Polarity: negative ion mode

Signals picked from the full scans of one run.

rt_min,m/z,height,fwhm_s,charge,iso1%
4.86,188.881,1.7e1,11,-,-
4.88,184.884,2.3e1,10,-,-
4.90,248.931,3.4e1,24,-,-
4.90,535.292,3.1e1,5,-,-
4.90,245.849,2.1e1,7,-,-
4.91,525.655,1.3e1,5,-,-
4.95,237.865,2.1e1,6,-,-
4.95,454.744,1.6e1,6,-,-
4.97,180.934,1.4e1,7,-,-
4.98,240.855,3.2e1,6,-,-
4.98,299.777,2.7e1,18,-,-
4.98,358.711,1.4e1,8,-,-
5.00,361.712,2.5e1,9,-,-
5.02,429.793,2.0e1,12,-,-
5.02,309.771,1.8e1,9,-,-
5.03,365.719,2.4e1,10,-,-
5.05,450.661,3.6e1,6,-,-
5.07,446.664,2.8e1,10,-,-
5.07,145.892,2.1e1,14,-,-
5.07,440.670,1.2e1,20,-,-
5.07,503.711,1.2e1,9,-,-
5.09,216.817,1.4e1,5,-,-
5.09,495.700,1.1e1,10,-,-
5.10,240.859,3.4e1,7,-,-
5.10,137.003,3.3e1,13,-,-
5.12,202.888,2.3e1,15,-,-
5.12,163.885,1.5e1,6,-,-
5.12,204.878,1.4e1,12,-,-
5.12,214.821,1.3e1,9,-,-
5.14,342.843,2.4e1,12,-,-
5.14,549.259,1.6e1,8,-,-
5.14,438.658,1.2e1,7,-,-
5.15,310.774,3.4e1,7,-,-
5.15,184.883,2.4e1,7,-,-
5.15,591.573,1.8e1,14,-,-
5.17,298.785,3.4e1,27,-,-
5.17,143.893,3.2e1,44,-,-
5.17,142.892,2.4e1,21,-,-
5.17,508.611,2.0e1,12,-,-
5.17,101.966,1.5e1,10,-,-
5.19,242.854,2.6e1,8,-,-
5.19,145.897,2.1e1,19,-,-
5.20,220.819,3.1e1,21,-,-
5.20,496.699,2.6e1,12,-,-
5.20,531.703,2.5e1,6,-,-
5.20,453.658,1.6e1,7,-,-
5.20,216.822,1.4e1,5,-,-
5.22,243.847,2.4e1,40,-,-
5.22,318.745,1.7e1,10,-,-
5.22,247.927,1.6e1,10,-,-
5.22,535.686,1.3e1,7,-,-
5.22,234.865,1.1e1,5,-,-
5.24,556.621,1.2e1,8,-,-
5.26,301.780,3.5e1,16,-,-
5.26,366.709,2.9e1,11,-,-
5.26,102.930,2.3e1,39,-,-
5.26,359.711,1.9e1,17,-,-
5.26,309.771,1.9e1,6,-,-
5.26,166.885,1.9e1,11,-,-
5.26,238.857,1.7e1,8,-,-
5.26,214.825,1.6e1,16,-,-
5.26,297.789,1.2e1,8,-,-
5.27,166.880,2.2e1,10,-,-
5.27,236.857,1.3e1,9,-,-
5.29,451.662,2.1e1,9,-,-
5.29,189.882,1.5e1,11,-,-
5.31,340.840,2.5e1,8,-,-
5.31,148.894,2.5e1,9,-,-
5.32,299.774,2.6e1,7,-,-
5.32,184.887,1.8e1,10,-,-
5.34,246.848,3.2e1,33,-,-
5.34,310.775,2.8e1,5,-,-
5.34,218.820,2.4e1,7,-,-
5.34,429.785,2.0e1,7,-,-
5.34,174.888,1.6e1,39,-,-
5.34,237.859,1.4e1,15,-,-
5.34,219.818,1.3e1,17,-,-
5.36,359.705,2.1e1,8,-,-
5.36,586.567,1.7e1,6,-,-
5.37,244.849,2.9e1,15,-,-
5.37,148.898,2.8e1,13,-,-
5.37,320.752,2.0e1,7,-,-
5.37,222.819,1.7e1,6,-,-
5.37,316.852,1.4e1,11,-,-
5.39,248.932,2.8e1,6,-,-
5.39,102.933,2.6e1,16,-,-
5.39,242.854,2.4e1,6,-,-
5.39,238.861,2.4e1,17,-,-
5.39,492.711,2.2e1,13,-,-
5.39,527.684,2.2e1,10,-,-
5.39,187.881,2.2e1,22,-,-
5.39,442.672,2.1e1,15,-,-
5.43,429.793,2.3e1,9,-,-
5.43,216.825,1.9e1,6,-,-
5.43,649.613,1.3e1,9,-,-
5.44,248.928,3.0e1,12,-,-
5.44,457.775,1.7e1,11,-,-
5.44,342.841,1.7e1,6,-,-
5.44,234.865,1.6e1,9,-,-
5.44,358.704,1.5e1,9,-,-
5.44,586.592,1.4e1,5,-,-
5.46,101.962,1.4e1,15,-,-
5.46,481.658,1.3e1,12,-,-
5.46,232.809,8.8e0,13,-,-
5.46,316.860,8.7e0,6,-,-
5.48,202.885,2.8e1,7,-,-
5.48,166.884,1.7e1,10,-,-
5.48,564.696,1.2e1,6,-,-
5.48,524.681,1.2e1,6,-,-
5.48,236.865,1.2e1,9,-,-
5.49,346.827,1.8e1,14,-,-
5.49,217.826,1.5e1,13,-,-
5.49,247.929,1.5e1,15,-,-
5.49,295.744,1.2e1,9,-,-
5.51,190.879,2.6e1,9,-,-
5.51,394.814,1.5e1,23,-,-
5.51,430.793,1.3e1,10,-,-
5.51,245.807,7.1e0,11,-,-
5.53,429.798,1.7e1,7,-,-
5.56,298.780,3.0e1,8,-,-
5.56,148.894,2.1e1,9,-,-
5.56,449.665,1.7e1,6,-,-
5.56,192.883,1.5e1,6,-,-
5.56,204.882,1.2e1,18,-,-
5.56,630.540,9.1e0,10,-,-
5.58,401.790,1.8e1,16,-,-
5.58,445.661,1.8e1,8,-,-
5.58,101.965,1.1e1,14,-,-
5.58,433.666,1.0e1,8,-,-
5.58,447.640,9.1e0,8,-,-
5.60,220.826,3.0e1,10,-,-
5.60,531.692,2.1e1,13,-,-
5.60,336.783,1.0e1,9,-,-
5.61,363.703,3.0e1,9,-,-
5.61,366.721,2.5e1,4,-,-
5.61,361.699,1.6e1,4,-,-
5.61,491.680,9.2e0,8,-,-
5.63,309.776,2.4e1,10,-,-
5.63,163.883,2.3e1,13,-,-
5.63,187.881,1.8e1,11,-,-
5.63,379.701,1.4e1,13,-,-
5.65,242.857,3.4e1,9,-,-
5.65,496.717,2.1e1,17,-,-
5.65,358.717,1.5e1,7,-,-
5.65,188.877,1.4e1,10,-,-
5.65,558.629,1.4e1,15,-,-
5.66,217.819,2.1e1,10,-,-
5.68,529.691,2.7e1,19,-,-
5.68,202.885,2.7e1,4,-,-
5.68,243.850,2.6e1,12,-,-
5.70,324.748,1.9e1,12,-,-
5.70,530.676,1.7e1,6,-,-
5.70,180.937,8.1e0,9,-,-
5.71,246.928,2.8e1,53,-,-
5.71,244.848,2.6e1,11,-,-
5.71,234.868,1.3e1,14,-,-
5.71,411.725,7.1e0,9,-,-
5.73,342.845,2.6e1,6,-,-
5.73,296.780,2.0e1,9,-,-
5.73,533.685,1.9e1,6,-,-
5.73,146.932,1.2e1,13,-,-
5.73,115.916,1.0e1,10,-,-
5.73,486.649,7.9e0,7,-,-
5.75,450.654,1.9e1,8,-,-
5.75,222.819,1.9e1,16,-,-
5.75,236.865,1.8e1,9,-,-
5.75,638.560,1.1e1,11,-,-
5.75,104.924,1.1e1,13,-,-
5.75,305.859,7.1e0,7,-,-
5.78,241.852,8.1e0,8,-,-
5.80,202.889,2.5e1,9,-,-
5.80,457.776,1.6e1,9,-,-
5.80,183.007,7.1e0,11,-,-
5.82,246.848,3.0e1,15,-,-
5.82,429.782,2.5e1,11,-,-
5.82,368.723,2.1e1,10,-,-
5.85,190.882,3.2e1,17,-,-
5.85,360.720,2.9e1,11,-,-
5.87,362.710,3.3e1,11,-,-
5.87,473.123,3.1e1,5,-,-
5.87,163.881,1.9e1,5,-,-
5.88,142.890,2.6e1,8,-,-
5.88,418.770,2.2e1,10,-,-
5.88,188.878,2.2e1,23,-,-
5.88,216.823,2.1e1,24,-,-
5.90,200.884,1.2e1,13,-,-
5.94,248.929,2.6e1,12,-,-
5.94,364.708,2.3e1,9,-,-
5.94,186.883,1.4e1,13,-,-
5.94,632.554,1.2e1,9,-,-
5.94,505.591,9.1e0,8,-,-
5.95,146.923,1.7e1,5,-,-
5.95,488.769,1.5e1,12,-,-
5.95,453.662,1.2e1,8,-,-
5.95,388.737,1.1e1,9,-,-
5.95,724.537,8.1e0,6,-,-
5.97,144.890,3.6e1,114,-,-
5.97,218.825,2.3e1,6,-,-
5.97,217.821,1.4e1,11,-,-
5.97,237.865,1.3e1,9,-,-
5.99,452.655,1.4e1,8,-,-
5.99,247.927,1.3e1,13,-,-
5.99,640.546,1.1e1,5,-,-
5.99,219.861,1.0e1,15,-,-
6.00,242.859,2.9e1,15,-,-
6.00,444.673,2.7e1,7,-,-
6.02,451.667,2.6e1,12,-,-
6.02,449.664,2.1e1,8,-,-
6.04,190.883,3.1e1,18,-,-
6.04,365.715,2.7e1,5,-,-
6.04,344.837,2.7e1,7,-,-
6.04,142.894,2.3e1,8,-,-
6.04,340.845,2.1e1,8,-,-
6.04,437.673,1.7e1,8,-,-
6.05,492.715,2.2e1,11,-,-
6.07,145.893,2.2e1,42,-,-
6.07,538.700,1.7e1,7,-,-
6.07,316.857,1.4e1,12,-,-
6.07,200.888,1.4e1,11,-,-
6.07,406.705,1.1e1,7,-,-
6.09,303.772,3.1e1,5,-,-
6.09,360.709,2.1e1,10,-,-
6.09,214.823,1.6e1,9,-,-
6.09,457.780,1.4e1,10,-,-
6.09,233.816,8.6e0,6,-,-
6.11,359.703,2.4e1,10,-,-
6.11,175.875,1.2e1,10,-,-
6.12,202.888,3.0e1,20,-,-
6.12,256.823,1.8e1,13,-,-
6.12,247.931,1.4e1,14,-,-
6.14,450.657,2.5e1,19,-,-
6.14,238.861,2.1e1,11,-,-
6.14,115.916,1.5e1,26,-,-
6.14,401.716,1.3e1,6,-,-
6.14,677.583,1.2e1,6,-,-
6.14,784.506,8.7e0,10,-,-
6.14,416.728,8.1e0,8,-,-
6.16,142.890,2.9e1,29,-,-
6.16,148.897,2.6e1,22,-,-
6.16,222.818,1.6e1,13,-,-
6.16,237.863,1.4e1,11,-,-
6.17,246.929,2.7e1,22,-,-
6.17,244.851,2.0e1,8,-,-
6.17,234.868,1.8e1,7,-,-
6.19,299.782,3.1e1,13,-,-
6.19,363.711,2.9e1,13,-,-
6.19,309.776,2.5e1,17,-,-
6.19,192.881,1.4e1,13,-,-
6.19,380.699,1.3e1,8,-,-
6.21,116.924,2.7e1,61,-,-
6.21,414.747,1.6e1,11,-,-
6.22,496.700,1.8e1,7,-,-
6.22,261.814,1.7e1,10,-,-
6.22,438.663,1.2e1,9,-,-
6.24,362.707,3.0e1,7,-,-
6.24,218.819,2.1e1,22,-,-
6.24,166.882,1.9e1,14,-,-
6.24,591.544,1.6e1,7,-,-
6.26,240.857,3.5e1,17,-,-
6.26,364.708,3.1e1,9,-,-
6.26,102.931,2.7e1,36,-,-
6.26,344.843,2.5e1,9,-,-
6.26,187.880,1.8e1,30,-,-
6.28,190.880,2.6e1,9,-,-
6.28,216.818,1.9e1,11,-,-
6.28,361.702,1.8e1,7,-,-
6.28,314.769,1.4e1,15,-,-
6.28,676.572,1.3e1,7,-,-
6.29,270.858,3.2e1,19,-,-
6.29,316.863,1.0e1,9,-,-
6.31,725.535,9.2e0,10,-,-
6.31,104.924,8.1e0,9,-,-
6.33,452.679,1.6e1,7,-,-
6.33,295.792,1.3e1,7,-,-
6.33,129.929,7.4e0,9,-,-
6.34,395.020,3.3e1,6,-,-
6.34,222.820,2.0e1,9,-,-
6.34,505.602,1.6e1,17,-,-
6.36,184.883,1.9e1,13,-,-
6.36,236.857,1.8e1,11,-,-
6.36,254.821,9.1e0,10,-,-
6.39,186.884,1.2e1,5,-,-
6.41,248.932,3.1e1,38,-,-
6.41,101.963,1.8e1,58,-,-
6.41,450.658,1.7e1,7,-,-
6.41,453.662,1.5e1,9,-,-
6.43,503.604,1.2e1,8,-,-
6.45,242.855,2.6e1,9,-,-
6.45,557.118,2.1e1,4,-,-
6.45,243.853,2.0e1,8,-,-
6.45,216.820,1.9e1,12,-,-
6.45,669.074,1.7e1,12,-,-
6.45,297.797,1.3e1,8,-,-
6.46,555.124,3.4e1,7,-,-
6.46,298.782,2.3e1,12,-,-
6.46,218.823,2.0e1,15,-,-
6.46,239.865,1.7e1,10,-,-
6.46,452.663,1.5e1,7,-,-
6.46,628.631,1.1e1,7,-,-
6.46,511.595,1.1e1,5,-,-
6.48,270.852,3.1e1,12,-,-
6.48,202.884,2.7e1,7,-,-
6.48,188.878,1.7e1,12,-,-
6.48,518.611,8.5e0,13,-,-
6.50,299.777,3.0e1,10,-,-
6.50,148.893,1.7e1,12,-,-
6.50,247.929,1.6e1,7,-,-
6.50,264.813,1.6e1,8,-,-
6.50,402.795,1.3e1,9,-,-
6.50,317.751,1.3e1,5,-,-
6.50,523.655,1.1e1,7,-,-
6.51,360.707,2.3e1,5,-,-
6.53,246.848,2.7e1,21,-,-
6.53,445.658,1.8e1,13,-,-
6.55,394.803,8.1e0,10,-,-
6.56,220.821,2.6e1,8,-,-
6.56,314.771,1.7e1,7,-,-
6.56,401.795,1.6e1,7,-,-
6.56,694.521,9.1e0,5,-,-
6.58,364.709,2.9e1,7,-,-
6.58,238.859,2.3e1,20,-,-
6.58,214.822,1.8e1,21,-,-
6.58,526.671,1.7e1,8,-,-
6.58,538.698,1.3e1,7,-,-
6.60,244.849,3.4e1,22,-,-
6.60,240.859,3.3e1,8,-,-
6.60,342.840,2.4e1,11,-,-
6.60,206.870,1.4e1,10,-,-
6.60,232.813,7.1e0,13,-,-
6.62,115.916,2.2e1,19,-,-
6.62,418.771,2.2e1,12,-,-
6.62,410.746,1.1e1,6,-,-
6.63,361.713,2.5e1,13,-,-
6.63,188.881,2.3e1,17,-,-
6.63,187.884,2.1e1,15,-,-
6.63,297.793,2.0e1,4,-,-
6.63,506.613,1.8e1,14,-,-
6.63,566.688,1.5e1,14,-,-
6.63,357.708,1.3e1,10,-,-
6.65,102.934,2.2e1,10,-,-
6.65,450.661,1.7e1,15,-,-
6.65,189.882,1.5e1,14,-,-
6.67,362.708,3.3e1,10,-,-
6.67,262.812,2.6e1,21,-,-
6.67,311.761,9.0e0,14,-,-
6.68,250.934,2.9e1,26,-,-
6.68,145.895,2.3e1,13,-,-
6.68,490.739,1.9e1,10,-,-
6.70,200.886,1.3e1,9,-,-
6.72,642.622,1.4e1,8,-,-
6.73,444.669,2.6e1,12,-,-
6.73,248.860,1.4e1,9,-,-
6.75,270.853,2.9e1,21,-,-
6.75,485.665,1.4e1,6,-,-
6.77,322.749,2.9e1,10,-,-
6.77,320.749,2.0e1,5,-,-
6.77,214.825,1.3e1,11,-,-
6.77,102.963,1.0e1,20,-,-
6.79,633.595,1.6e1,11,-,-
6.79,163.887,1.5e1,7,-,-
6.79,100.930,1.2e1,7,-,-
6.80,298.781,3.4e1,10,-,-
6.80,309.766,2.5e1,10,-,-
6.80,163.880,1.7e1,11,-,-
6.80,510.609,1.3e1,12,-,-
6.80,584.585,1.1e1,8,-,-
6.82,220.817,3.5e1,11,-,-
6.82,448.680,2.6e1,7,-,-
6.82,416.740,1.5e1,12,-,-
6.82,174.891,1.4e1,12,-,-
6.84,140.894,3.2e1,101,-,-
6.84,240.858,3.1e1,15,-,-
6.84,433.668,9.1e0,6,-,-
6.85,218.820,2.2e1,5,-,-
6.85,559.628,1.0e1,10,-,-
6.87,220.823,3.3e1,27,-,-
6.87,142.892,2.7e1,24,-,-
6.87,259.818,2.7e1,11,-,-
6.87,188.878,2.2e1,11,-,-
6.87,444.672,2.0e1,14,-,-
6.89,258.821,2.2e1,18,-,-
6.89,200.884,1.4e1,12,-,-
6.89,146.930,1.4e1,8,-,-
6.90,246.851,3.1e1,16,-,-
6.90,309.778,2.5e1,11,-,-
6.90,184.882,1.9e1,7,-,-
6.90,238.865,1.6e1,7,-,-
6.92,364.725,2.7e1,17,-,-
6.92,216.819,2.2e1,16,-,-
6.92,257.818,1.5e1,16,-,-
6.92,236.860,1.4e1,14,-,-
6.94,192.880,1.9e1,16,-,-
6.94,217.818,1.8e1,11,-,-
6.94,448.742,9.6e0,7,-,-
6.96,140.894,3.1e1,76,-,-
6.96,296.788,2.2e1,7,-,-
6.96,529.676,2.1e1,9,-,-
6.96,166.886,1.5e1,17,-,-
6.97,299.772,2.1e1,8,-,-
6.99,245.809,9.2e0,16,-,-
